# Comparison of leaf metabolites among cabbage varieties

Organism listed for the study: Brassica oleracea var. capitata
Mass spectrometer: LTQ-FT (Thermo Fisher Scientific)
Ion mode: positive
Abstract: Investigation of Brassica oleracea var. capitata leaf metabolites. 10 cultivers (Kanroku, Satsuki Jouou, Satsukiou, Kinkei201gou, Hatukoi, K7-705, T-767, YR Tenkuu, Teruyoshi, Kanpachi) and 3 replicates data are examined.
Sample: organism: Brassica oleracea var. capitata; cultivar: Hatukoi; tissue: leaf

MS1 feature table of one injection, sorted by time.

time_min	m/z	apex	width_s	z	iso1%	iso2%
3.76	811.877	1.3e4	10	-	-	-
3.76	309.986	1.2e4	8	-	-	-
3.76	819.917	1.0e4	8	-	-	-
3.76	1101.557	8.5e3	12	-	-	-
3.76	1369.760	7.7e3	18	-	-	-
3.81	376.039	5.8e4	7	-	-	-
3.97	236.184	2.2e4	9	-	-	-
4.06	265.954	5.6e4	6	-	-	-
4.06	267.951	5.5e4	8	-	-	-
4.06	540.947	3.6e4	8	-	-	-
4.06	1360.764	3.2e4	8	-	-	-
4.06	834.410	2.2e4	8	-	-	-
4.06	609.229	1.6e4	8	-	-	-
4.06	309.986	1.1e4	10	-	-	-
4.06	829.392	1.0e4	11	-	-	-
4.06	610.240	9.6e3	11	-	-	-
4.06	811.901	9.4e3	16	-	-	-
4.21	265.954	4.9e4	9	-	-	-
4.21	267.951	4.5e4	13	-	-	-
4.21	540.947	2.9e4	9	-	-	-
4.21	312.998	1.9e4	7	-	-	-
4.21	1101.618	1.6e4	28	-	-	-
4.21	626.280	1.5e4	9	-	-	-
4.21	311.988	1.4e4	7	-	-	-
4.21	818.396	1.2e4	7	2	83	-
4.21	1080.219	9.6e3	16	-	-	-
4.27	311.001	5.5e4	11	-	-	-
4.27	810.340	2.1e4	9	2	75	-
4.39	811.902	2.4e4	9	-	-	-
4.39	236.182	1.1e4	14	-	-	-
4.42	1362.265	3.1e4	9	2	86	-
4.42	1335.873	1.0e4	170	-	-	-
4.42	1120.733	9.5e3	32	-	-	-
4.45	570.325	2.1e4	9	-	-	-
4.45	309.986	1.4e4	9	-	-	-
4.45	829.893	1.2e4	23	-	-	-
4.45	1233.551	9.3e3	24	-	-	-
4.47	641.271	5.7e4	9	-	-	-
4.47	1360.762	5.6e4	10	-	-	-
4.47	607.265	5.1e4	15	1	55	-
4.47	1114.553	4.1e4	10	2	126	-
4.47	570.827	4.0e4	9	-	-	-
4.47	311.992	4.0e4	10	-	-	-
4.47	834.910	3.9e4	9	-	-	-
4.47	269.948	3.8e4	9	-	-	-
4.47	311.988	3.8e4	7	-	-	-
4.47	1219.563	3.2e4	10	-	-	-
4.47	610.307	2.5e4	10	-	-	-
4.47	534.937	2.3e4	10	-	-	-
4.47	265.952	2.1e4	12	-	-	-
4.47	267.949	1.9e4	8	-	-	-
4.47	818.897	1.8e4	13	-	-	-
4.47	1102.619	1.7e4	8	-	-	-
4.47	812.403	1.5e4	15	-	-	-
4.47	308.977	1.5e4	9	-	-	-
4.47	1495.767	1.4e4	21	-	-	-
4.47	808.411	1.0e4	13	-	-	-
4.47	1103.745	9.8e3	9	-	-	-
4.47	1217.607	8.3e3	10	-	-	-
4.57	312.998	3.7e4	18	-	-	-
4.59	1102.637	1.7e4	30	-	-	-
4.59	378.040	1.0e4	13	-	-	-
4.62	1119.729	3.6e4	27	-	-	-
4.62	834.411	2.9e4	21	1	49	-
4.62	378.032	2.5e4	6	-	-	-
4.62	377.042	2.4e4	14	1	24	-
4.62	269.948	2.3e4	8	-	-	-
4.62	313.992	2.2e4	21	-	-	-
4.62	608.276	1.9e4	12	-	-	-
4.62	309.986	1.7e4	9	-	-	-
4.62	626.346	1.6e4	16	-	-	-
4.62	657.268	1.6e4	14	-	-	-
4.62	818.399	1.5e4	8	-	-	-
4.62	545.946	1.4e4	15	-	-	-
4.62	1217.521	1.2e4	20	-	-	-
4.62	810.982	1.1e4	8	2	62	-
4.62	608.268	1.0e4	12	-	-	-
4.62	829.395	1.0e4	20	-	-	-
4.62	1118.690	1.0e4	16	-	-	-
4.62	1102.783	9.2e3	20	-	-	-
4.62	1360.716	8.7e3	24	2	131	-
4.62	645.269	7.6e3	17	-	-	-
4.64	1361.268	6.3e4	14	-	-	-
4.64	1361.769	4.5e4	14	-	-	-
4.64	1115.558	4.2e4	12	-	-	-
4.64	1123.720	2.0e4	46	1	66	18
4.64	579.271	1.7e4	22	-	-	-
4.64	1080.221	1.2e4	14	-	-	-
4.64	382.030	8.7e3	17	-	-	-
4.64	1234.558	7.6e3	14	-	-	-
4.67	235.183	3.3e4	12	-	-	-
4.67	810.300	8.8e3	22	-	-	-
4.82	834.412	2.9e4	8	-	-	-
4.82	309.986	1.9e4	11	-	-	-
4.82	570.326	1.7e4	17	-	-	-
4.82	1118.694	1.1e4	11	-	-	-
4.84	811.375	5.0e4	6	-	-	-
4.84	610.261	5.0e4	8	-	-	-
4.84	641.272	3.2e4	6	-	-	-
4.84	1104.712	2.1e4	6	-	-	-
4.84	1116.061	2.1e4	12	-	-	-
4.84	1080.557	1.8e4	6	-	-	-
4.84	1080.891	1.5e4	29	-	-	-
4.84	811.900	1.5e4	6	-	-	-
4.84	818.897	1.2e4	8	2	67	-
4.84	1101.774	1.2e4	6	-	-	-
4.84	1115.027	9.9e3	6	-	-	-
4.84	811.944	9.9e3	6	-	-	-
4.84	1125.543	9.1e3	6	2	79	-
4.87	265.953	4.0e4	6	-	-	-
4.87	380.032	3.2e4	6	-	-	-
4.93	265.955	1.3e4	11	-	-	-
5.11	380.032	3.0e4	6	1	27	-
5.11	311.992	2.9e4	11	-	-	-
5.11	1080.555	1.9e4	6	-	-	-
5.11	1102.622	1.6e4	12	-	-	-
5.11	829.391	1.4e4	5	-	-	-
5.11	818.396	1.2e4	11	2	96	-
5.11	1101.770	1.2e4	8	1	65	36
5.11	1495.760	1.1e4	8	-	-	-
5.11	608.275	1.1e4	11	-	-	-
5.11	818.370	1.0e4	12	2	74	-
5.14	625.276	6.1e4	6	1	27	-
5.14	1118.724	5.4e4	11	1	64	-
5.14	1360.764	4.5e4	6	2	133	-
5.14	235.176	3.7e4	19	-	-	-
5.14	1114.555	3.0e4	9	2	113	-
5.14	834.409	2.7e4	6	2	61	-
5.14	641.271	2.5e4	6	-	-	-
5.14	377.042	2.0e4	6	-	-	-
5.14	379.038	1.9e4	6	1	28	42
5.14	269.948	1.7e4	6	-	-	-
5.14	309.986	1.7e4	5	-	-	-
5.14	1123.718	1.5e4	19	-	-	-
5.14	579.271	1.2e4	6	-	-	-
5.14	376.043	1.1e4	6	-	-	-
5.14	378.041	1.0e4	9	-	-	-
5.14	1116.058	8.5e3	17	-	-	-
5.16	1101.616	1.2e4	31	-	-	-
5.19	236.184	3.8e4	16	-	-	-
5.32	540.612	2.6e4	7	3	78	-
5.32	812.421	2.1e4	7	-	-	-
5.50	378.037	5.2e4	7	-	-	-
5.50	236.184	3.0e4	11	-	-	-
5.59	541.278	1.1e4	8	-	-	-
5.61	1360.761	5.4e4	9	2	126	-
5.61	1115.055	5.0e4	9	1	34	-
5.61	380.032	4.9e4	8	1	23	-
5.61	641.272	3.9e4	8	-	-	-
5.61	834.412	3.1e4	8	2	77	-
5.61	570.326	2.8e4	14	2	108	-
5.61	1080.555	2.2e4	9	-	-	-
5.61	269.948	2.0e4	8	-	-	-
5.61	534.938	1.9e4	12	-	-	-
5.61	579.271	1.5e4	12	-	-	-
5.61	829.392	1.4e4	14	2	97	-
5.61	608.274	1.3e4	9	-	-	-
5.61	223.521	1.3e4	12	-	-	-
5.61	306.980	1.2e4	14	-	-	-
5.61	818.899	1.2e4	11	-	-	-
5.61	810.826	9.8e3	14	-	-	-
5.61	818.870	9.2e3	9	-	-	-
5.61	378.025	8.5e3	12	-	-	-
5.61	309.986	8.3e3	25	-	-	-
5.61	1217.517	8.1e3	12	-	-	-
5.61	223.523	7.7e3	11	-	-	-
5.82	1081.224	2.5e4	23	-	-	-
5.82	310.994	2.5e4	14	-	-	-
5.82	1123.050	2.1e4	9	-	-	-
5.82	821.409	1.8e4	30	2	110	-
5.82	1125.548	1.1e4	12	-	-	-
5.85	311.992	5.9e4	5	-	-	-
5.85	818.397	5.8e4	7	2	61	-
5.85	626.344	4.0e4	8	-	-	-
5.85	1080.222	3.4e4	7	3	102	-
5.85	818.371	3.1e4	11	2	51	-
5.85	223.522	2.8e4	8	-	-	-
5.85	265.951	2.4e4	12	-	-	-
5.85	267.945	2.3e4	7	-	-	-
5.85	223.519	2.0e4	17	-	-	-
5.87	607.265	5.8e4	10	1	40	-
5.87	1114.555	5.4e4	11	2	152	-
5.87	380.032	5.2e4	12	-	-	-
5.87	570.326	4.6e4	9	2	112	-
5.87	534.937	4.4e4	11	-	-	-
5.87	811.900	4.3e4	11	-	-	-
5.87	1102.638	4.1e4	7	-	-	-
5.87	269.948	4.0e4	14	-	-	-
5.87	657.266	3.3e4	16	-	-	-
5.87	309.986	3.0e4	10	-	-	-
5.87	379.039	3.0e4	11	-	-	-
5.87	829.390	2.1e4	13	-	-	-
5.87	1124.726	1.9e4	24	-	-	-
5.87	1124.611	1.7e4	28	-	-	-
5.87	608.266	1.5e4	14	-	-	-
5.91	834.409	5.0e4	13	2	90	-
5.91	579.271	4.1e4	11	-	-	-
5.91	540.604	1.5e4	12	-	-	-
5.91	1123.532	1.2e4	14	1	91	-
5.91	810.998	1.1e4	10	-	-	-
